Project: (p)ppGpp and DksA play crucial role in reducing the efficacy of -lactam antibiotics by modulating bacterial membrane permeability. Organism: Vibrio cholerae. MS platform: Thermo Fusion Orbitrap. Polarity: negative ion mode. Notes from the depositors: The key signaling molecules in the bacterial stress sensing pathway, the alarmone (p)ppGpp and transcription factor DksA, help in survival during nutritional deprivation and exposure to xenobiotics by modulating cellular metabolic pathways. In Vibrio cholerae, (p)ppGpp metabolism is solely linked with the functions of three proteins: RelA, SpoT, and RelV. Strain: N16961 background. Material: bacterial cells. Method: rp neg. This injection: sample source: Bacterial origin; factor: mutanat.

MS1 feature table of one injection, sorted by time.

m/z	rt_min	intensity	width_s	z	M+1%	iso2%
615.1116	4.24	2.1e4	7	-	-	-
146.9233	4.24	1.9e4	197	-	-	-
599.6472	4.24	1.7e4	7	2	56	-
207.9187	4.24	1.7e4	262	-	-	-
134.8660	4.24	1.2e4	168	-	-	-
136.8629	4.24	8.7e3	18	-	-	-
226.9093	4.24	7.5e3	34	-	-	-
189.9315	4.24	7.5e3	122	-	-	-
365.8837	4.24	6.2e3	64	-	-	-
119.9074	4.24	6.2e3	18	-	-	-
174.8289	4.24	5.3e3	37	-	-	-
422.0932	4.24	4.9e3	9	-	-	-
240.9289	4.24	4.7e3	16	-	-	-
261.8135	4.24	3.9e3	16	-	-	-
507.8760	4.24	3.8e3	12	-	-	-
403.8788	4.24	3.7e3	9	-	-	-
228.9634	4.24	3.5e3	18	-	-	-
357.8730	4.24	3.3e3	14	-	-	-
442.0527	4.27	3.0e4	12	-	-	-
197.8898	4.27	1.2e4	25	-	-	-
791.2592	4.27	7.9e3	12	-	-	-
442.5542	4.27	7.7e3	23	-	-	-
367.9067	4.27	6.4e3	14	-	-	-
167.8366	4.27	5.6e3	19	-	-	-
158.0458	4.27	4.9e3	19	-	-	-
248.8872	4.27	4.0e3	16	-	-	-
511.8529	4.27	3.3e3	16	-	-	-
176.9602	4.27	3.3e3	18	-	-	-
214.8800	4.30	3.2e4	27	-	-	-
317.8305	4.30	1.4e4	27	-	-	-
417.1015	4.30	8.3e3	12	-	-	-
343.1989	4.30	7.4e3	7	-	-	-
633.1105	4.33	3.2e4	9	2	67	-
259.8163	4.33	2.6e4	25	-	-	-
190.0179	4.33	2.3e4	12	1	18	-
807.3465	4.33	2.3e4	5	-	-	-
315.8335	4.33	2.0e4	25	-	-	-
607.6431	4.33	1.4e4	7	2	57	-
468.5084	4.33	1.1e4	14	-	-	-
634.6156	4.33	7.0e3	7	-	-	-
664.6082	4.33	7.0e3	11	-	-	-
112.0402	4.33	6.3e3	30	-	-	-
216.8803	4.33	5.5e3	65	-	-	-
548.6556	4.33	4.9e3	9	-	-	-
514.8935	4.33	3.4e3	21	-	-	-
284.8383	4.33	3.3e3	11	-	-	-
197.8079	4.36	1.5e4	25	-	-	-
195.8108	4.36	1.3e4	25	-	-	-
216.8771	4.36	1.0e4	27	-	-	-
199.8050	4.36	9.7e3	41	-	-	-
191.8550	4.36	8.6e3	28	-	-	-
253.8269	4.36	5.9e3	44	-	-	-
320.8645	4.36	4.0e3	51	-	-	-
160.8436	4.36	3.8e3	48	-	-	-
419.0157	4.39	3.6e4	7	-	-	-
312.0674	4.39	2.4e4	9	-	-	-
334.0495	4.39	1.5e4	11	-	-	-
594.6562	4.39	7.4e3	9	-	-	-
159.8786	4.39	6.1e3	74	-	-	-
310.0021	4.42	2.3e4	7	-	-	-
90.9947	4.42	9.7e3	51	-	-	-
112.0038	4.42	3.0e3	30	-	-	-
164.0716	4.45	3.2e4	7	-	-	-
584.1741	4.45	3.1e4	11	2	44	-
232.0592	4.45	3.1e4	7	-	-	-
805.1460	4.45	2.4e4	7	-	-	-
346.1621	4.45	2.0e4	16	-	-	-
610.6296	4.45	1.4e4	12	2	72	-
155.0712	4.45	4.8e3	78	-	-	-
155.0348	4.45	3.7e3	12	-	-	-
127.0148	4.48	1.9e4	455	-	-	-
125.0355	4.48	1.7e4	7	-	-	-
257.0782	4.48	1.5e4	7	-	-	-
78.9588	4.48	8.9e3	30	-	-	-
180.0335	4.48	6.4e3	9	-	-	-
416.8469	4.48	5.5e3	105	-	-	-
324.9428	4.48	3.5e3	12	-	-	-
604.1632	4.48	2.9e3	9	-	-	-
111.0086	4.51	4.4e3	25	-	-	-
147.9700	4.51	4.0e3	19	-	-	-
159.0073	4.51	3.9e3	41	-	-	-
112.0232	4.51	3.9e3	23	-	-	-
443.0508	4.51	3.2e3	14	-	-	-
470.5633	4.54	2.6e4	7	-	-	-
383.0524	4.54	2.2e4	16	-	-	-
819.0199	4.54	9.2e3	16	-	-	-
459.6475	4.54	7.8e3	16	-	-	-
187.8736	4.54	5.1e3	71	-	-	-
199.8869	4.54	4.6e3	35	-	-	-
144.9432	4.54	4.5e3	76	-	-	-
173.1182	4.54	4.5e3	60	-	-	-
162.9398	4.54	3.9e3	16	-	-	-
340.8996	4.54	3.4e3	19	-	-	-
266.8509	4.54	2.9e3	18	-	-	-
409.0063	4.56	2.2e4	27	-	-	-
136.8629	4.56	7.4e3	14	-	-	-
444.4674	4.56	6.7e3	19	-	-	-
238.9371	4.56	6.1e3	206	-	-	-
471.0648	4.56	5.4e3	21	-	-	-
126.8808	4.56	5.1e3	184	-	-	-
320.9038	4.56	4.8e3	80	-	-	-
145.9416	4.56	4.1e3	37	-	-	-
222.9500	4.56	4.0e3	18	-	-	-
732.2598	4.59	1.9e4	7	1	43	-
316.1879	4.59	1.7e4	7	-	-	-
119.9074	4.59	7.6e3	23	-	-	-
196.9439	4.59	4.7e3	37	-	-	-
101.9336	4.59	4.3e3	28	-	-	-
179.9811	4.59	3.7e3	46	-	-	-
184.9504	4.59	3.6e3	11	-	-	-
127.0018	4.59	3.1e3	16	-	-	-
112.9991	4.62	1.6e4	64	-	-	-
306.9377	4.62	1.4e4	167	-	-	-
163.8973	4.62	7.4e3	147	-	-	-
173.0454	4.62	4.6e3	42	-	-	-
168.9489	4.62	4.1e3	30	-	-	-
181.9472	4.62	3.3e3	11	-	-	-
387.8760	4.62	3.1e3	16	-	-	-
179.0349	4.65	5.2e3	16	-	-	-
258.8191	4.65	5.0e3	19	-	-	-
205.8397	4.68	2.2e4	58	-	-	-
244.1304	4.68	1.6e4	7	-	-	-
443.8656	4.68	1.0e4	163	-	-	-
208.9364	4.68	8.7e3	9	-	-	-
197.8522	4.68	7.1e3	165	-	-	-
224.9089	4.68	4.6e3	37	-	-	-
511.8531	4.68	4.6e3	25	-	-	-
201.8893	4.68	4.5e3	51	-	-	-
177.0404	4.68	3.4e3	32	-	-	-
281.8540	4.68	3.3e3	16	-	-	-
231.1352	4.71	2.8e4	7	-	-	-
180.8996	4.71	1.5e4	333	-	-	-
209.9491	4.71	9.6e3	117	-	-	-
91.2347	4.71	7.1e3	50	-	-	-
289.8856	4.71	6.0e3	67	-	-	-
245.8949	4.71	5.8e3	27	-	-	-
161.8498	4.71	4.8e3	11	-	-	-
142.9750	4.71	4.7e3	50	-	-	-
85.0293	4.71	3.9e3	51	-	-	-
437.8486	4.71	3.6e3	18	-	-	-
303.8963	4.71	3.5e3	44	-	-	-
146.9437	4.71	3.2e3	14	-	-	-
150.9828	4.74	1.6e4	121	-	-	-
391.8971	4.74	5.9e3	19	-	-	-
403.8786	4.74	4.6e3	25	-	-	-
424.8183	4.74	4.3e3	11	-	-	-
256.8220	4.74	4.1e3	25	-	-	-
388.8742	4.74	3.9e3	12	-	-	-
110.9756	4.74	3.4e3	34	-	-	-
633.2166	4.77	1.9e4	7	-	-	-
90.9930	4.77	1.8e4	9	-	-	-
327.1176	4.77	1.7e4	11	-	-	-
91.0144	4.77	1.5e4	34	-	-	-
375.8781	4.77	1.4e4	186	-	-	-
449.0607	4.77	5.7e3	14	-	-	-
176.9603	4.77	4.7e3	99	-	-	-
332.9220	4.77	4.4e3	27	-	-	-
262.9119	4.77	4.2e3	21	-	-	-
147.9700	4.77	3.4e3	12	-	-	-
193.9520	4.77	3.3e3	18	-	-	-
155.0349	4.77	3.3e3	16	-	-	-
216.9373	4.77	3.2e3	23	-	-	-
237.9078	4.77	2.8e3	23	-	-	-
561.5405	4.80	2.1e4	14	2	40	-
587.9968	4.80	6.0e3	9	-	-	-
169.0869	4.80	3.8e3	30	-	-	-
227.9668	4.80	3.2e3	12	-	-	-
141.0190	4.80	3.2e3	35	-	-	-
91.0137	4.83	1.7e4	18	-	-	-
136.8629	4.83	8.2e3	9	-	-	-
172.8319	4.83	5.4e3	96	-	-	-
221.9029	4.83	5.4e3	160	-	-	-
292.9090	4.83	5.2e3	67	-	-	-
148.9389	4.83	4.8e3	50	-	-	-
112.0232	4.83	3.4e3	37	-	-	-
201.1133	4.83	3.1e3	64	-	-	-
91.2350	4.86	8.8e3	16	-	-	-
174.8286	4.86	4.2e3	23	-	-	-
385.8738	4.86	2.9e3	7	-	-	-
187.1088	4.89	2.8e4	7	-	-	-
143.8650	4.89	5.1e3	44	-	-	-
149.0243	4.89	4.8e3	37	-	-	-
82.9717	4.92	3.2e4	80	-	-	-
188.9331	4.92	8.0e3	67	-	-	-
139.0399	4.92	3.8e3	23	-	-	-
313.8806	4.92	3.0e3	14	-	-	-
598.8543	4.92	2.7e3	14	-	-	-
275.0152	4.95	3.8e4	5	-	-	-
991.2100	4.95	9.3e3	7	-	-	-
163.0379	4.95	8.2e3	7	-	-	-
195.8552	4.95	6.9e3	44	-	-	-
229.9373	4.95	5.9e3	94	-	-	-
174.8284	4.95	5.5e3	59	-	-	-
203.0562	4.95	4.8e3	7	-	-	-
140.0352	4.95	3.7e3	16	-	-	-
245.1144	4.98	1.4e4	18	-	-	-
187.0612	4.98	4.8e3	30	-	-	-
307.8959	4.98	4.2e3	78	-	-	-
224.9992	4.98	3.1e3	11	-	-	-
231.0445	5.01	1.5e4	7	-	-	-
